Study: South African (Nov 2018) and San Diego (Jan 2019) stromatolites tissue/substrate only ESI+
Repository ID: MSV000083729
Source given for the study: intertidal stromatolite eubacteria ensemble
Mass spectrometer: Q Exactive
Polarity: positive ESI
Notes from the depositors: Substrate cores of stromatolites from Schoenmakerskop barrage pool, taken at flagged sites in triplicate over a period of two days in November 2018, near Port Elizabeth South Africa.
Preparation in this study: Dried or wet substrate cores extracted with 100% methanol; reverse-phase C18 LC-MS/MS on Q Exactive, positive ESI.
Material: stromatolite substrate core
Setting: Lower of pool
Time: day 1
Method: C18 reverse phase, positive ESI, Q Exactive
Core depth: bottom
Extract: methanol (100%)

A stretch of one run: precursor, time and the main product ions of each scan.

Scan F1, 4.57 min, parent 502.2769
very strong (above 50% of base peak): [458.287]
strong (20-50%): [159.004,399.214]
medium (5-20%): [125.017,126.025,127.033,161.020,185.098,213.015,217.071]
weak (below 5%): [105.000,129.048,184.090,186.105,215.032,231.026,502.272]

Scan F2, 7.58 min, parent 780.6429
very strong (above 50% of base peak): [252.144,516.389,780.637]
strong (20-50%): [118.086,498.380]
medium (5-20%): [146.982,184.074,216.124,454.389,597.485]
weak (below 5%): [83.086,84.081,95.086,96.942,114.052,188.008,516.456,522.296,575.504,680.309]

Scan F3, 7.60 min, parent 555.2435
very strong (above 50% of base peak): [555.236]
strong (20-50%): [356.070,537.225]
medium (5-20%): [91.057,223.063,224.065,225.043,226.044,285.009,286.010,299.062,300.062,355.069,372.102]
weak (below 5%): [131.048,137.134,177.140,269.980,362.064,371.099,509.233,511.246]

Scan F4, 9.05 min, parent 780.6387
very strong (above 50% of base peak): [252.144,516.389,780.635]
strong (20-50%): [118.086,498.377,762.581]
medium (5-20%): [146.982,184.073,236.149,454.390,524.359]
weak (below 5%): [234.133]

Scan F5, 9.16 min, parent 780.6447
very strong (above 50% of base peak): [252.144,516.389,780.639]
strong (20-50%): [118.086,184.073,498.378]
medium (5-20%): [146.982,216.122,236.151,454.391]
weak (below 5%): [86.097,95.086,100.075]

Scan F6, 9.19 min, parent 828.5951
very strong (above 50% of base peak): [741.526]
strong (20-50%): [828.593]
medium (5-20%): [347.219,459.271,587.427]
weak (below 5%): [85.028,113.060,685.495,725.532,769.518]

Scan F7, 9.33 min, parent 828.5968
very strong (above 50% of base peak): [741.526]
strong (20-50%): [828.593]
medium (5-20%): [329.210,337.387,347.220,725.529,769.521]

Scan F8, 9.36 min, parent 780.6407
very strong (above 50% of base peak): [252.144,780.637]
strong (20-50%): [118.086,498.380,516.390]
medium (5-20%): [146.981,184.074,454.388]
weak (below 5%): [100.075,469.878,728.356]

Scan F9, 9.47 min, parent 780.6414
very strong (above 50% of base peak): [252.144,516.388,780.635]
strong (20-50%): [118.086,498.377]
medium (5-20%): [146.981,184.073,236.152,436.380]
weak (below 5%): [183.029,222.013,390.388,575.364]

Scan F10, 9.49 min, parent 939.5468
very strong (above 50% of base peak): [556.196,629.224]
medium (5-20%): [497.184,524.172,569.204]
weak (below 5%): [136.918,737.031]

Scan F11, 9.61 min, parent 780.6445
very strong (above 50% of base peak): [252.144,780.643]
strong (20-50%): [118.086,498.377,516.388]
medium (5-20%): [146.982,184.074,206.006,236.149,275.245,312.855,449.867,454.392,514.375]
weak (below 5%): [88.959,167.085]

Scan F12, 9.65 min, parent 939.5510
very strong (above 50% of base peak): [556.195,629.225]
strong (20-50%): [497.181]
weak (below 5%): [75.982,85.020,116.144,127.881,314.096,592.771]

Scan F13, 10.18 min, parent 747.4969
very strong (above 50% of base peak): [747.501]
medium (5-20%): [91.864,184.073,457.213,491.261,497.308]
weak (below 5%): [83.086,106.868,177.112,243.227]

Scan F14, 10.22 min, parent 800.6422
very strong (above 50% of base peak): [713.568,800.649]
medium (5-20%): [113.060,417.298,431.313,726.603]
weak (below 5%): [85.029,126.091,142.122,184.073,351.953,466.016,726.218]

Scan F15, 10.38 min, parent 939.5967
very strong (above 50% of base peak): [939.596]
medium (5-20%): [85.029,91.039,108.926,162.211,347.093,405.139,552.212,567.235,627.507,657.343,661.268,725.685]

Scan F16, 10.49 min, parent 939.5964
very strong (above 50% of base peak): [939.600]
strong (20-50%): [659.360]
medium (5-20%): [279.351,332.795,405.136,497.310,552.214,634.189,657.341,661.261,683.364,693.301,882.934]
weak (below 5%): [83.076,101.041,109.028,441.179,626.954]

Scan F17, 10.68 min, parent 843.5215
very strong (above 50% of base peak): [775.533]
strong (20-50%): [497.307]
medium (5-20%): [519.292]
weak (below 5%): [263.041,348.282]

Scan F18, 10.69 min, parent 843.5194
very strong (above 50% of base peak): [775.533]
strong (20-50%): [497.306]
medium (5-20%): [519.292]
weak (below 5%): [91.039,95.085,116.104,599.792,635.021,681.272,802.364]

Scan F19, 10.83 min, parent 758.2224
very strong (above 50% of base peak): [299.062]
strong (20-50%): [91.057,167.056,225.043,239.095,359.029]
medium (5-20%): [149.045,221.084,281.050,285.009,311.259,325.274,342.999,344.975,355.069,415.035,429.089,503.106,561.490]
weak (below 5%): [79.963,94.891,283.029,446.993,449.203]

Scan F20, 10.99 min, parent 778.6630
very strong (above 50% of base peak): [236.149,778.656]
strong (20-50%): [514.411]
medium (5-20%): [144.102,482.384,496.400,500.393]
weak (below 5%): [87.044,95.085,162.112,357.719,435.058]

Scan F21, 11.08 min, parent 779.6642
very strong (above 50% of base peak): [236.149,779.669]
strong (20-50%): [237.152,515.413]
medium (5-20%): [144.102,482.383,483.388,497.405,500.397,501.396,514.411]
weak (below 5%): [145.105,283.256,429.239,433.725,448.206,567.733]

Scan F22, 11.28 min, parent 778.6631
very strong (above 50% of base peak): [236.149,778.663]
strong (20-50%): [514.410]
medium (5-20%): [144.102,482.384,496.396,500.392]
weak (below 5%): [138.917,162.112,313.683,386.821,450.323,520.332,618.374]

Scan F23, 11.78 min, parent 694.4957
very strong (above 50% of base peak): [439.203,495.265,607.391]
strong (20-50%): [383.141,551.328,663.452]
medium (5-20%): [327.076]
weak (below 5%): [83.072,179.133,470.217]

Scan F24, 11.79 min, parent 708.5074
very strong (above 50% of base peak): [439.203,495.265,551.328,607.390]
strong (20-50%): [383.141,663.454]
medium (5-20%): [327.079,497.274,553.333,609.402]
weak (below 5%): [129.833,236.150,305.206,360.929,384.143,440.207,441.210,472.364,496.268,651.709,665.461]

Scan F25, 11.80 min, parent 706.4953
very strong (above 50% of base peak): [439.203,495.266,551.329]
strong (20-50%): [383.141,607.391,663.454]
medium (5-20%): [327.078]
weak (below 5%): [439.144]

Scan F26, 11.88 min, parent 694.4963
very strong (above 50% of base peak): [439.203,495.266,551.329]
strong (20-50%): [383.141,607.392,663.455]
medium (5-20%): [327.077]
weak (below 5%): [91.869,353.287,491.337,607.297]

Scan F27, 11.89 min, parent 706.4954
very strong (above 50% of base peak): [439.203,495.267,551.330,607.391]
strong (20-50%): [383.142,663.453]
medium (5-20%): [200.152,327.079,458.797,514.152]

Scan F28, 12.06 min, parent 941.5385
very strong (above 50% of base peak): [527.205]
strong (20-50%): [559.232,581.240]
medium (5-20%): [316.667,394.070,465.897,631.216,881.523,941.538]

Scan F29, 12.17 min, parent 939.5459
very strong (above 50% of base peak): [601.229,602.232]
strong (20-50%): [526.215,629.230]
medium (5-20%): [215.080,364.114,399.257,469.188,514.174,525.213,528.197,556.191,587.212,857.285]

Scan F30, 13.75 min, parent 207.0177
very strong (above 50% of base peak): [115.964]
strong (20-50%): [133.975]
medium (5-20%): [116.972,165.991,184.001]
weak (below 5%): [148.087,156.991,165.113]
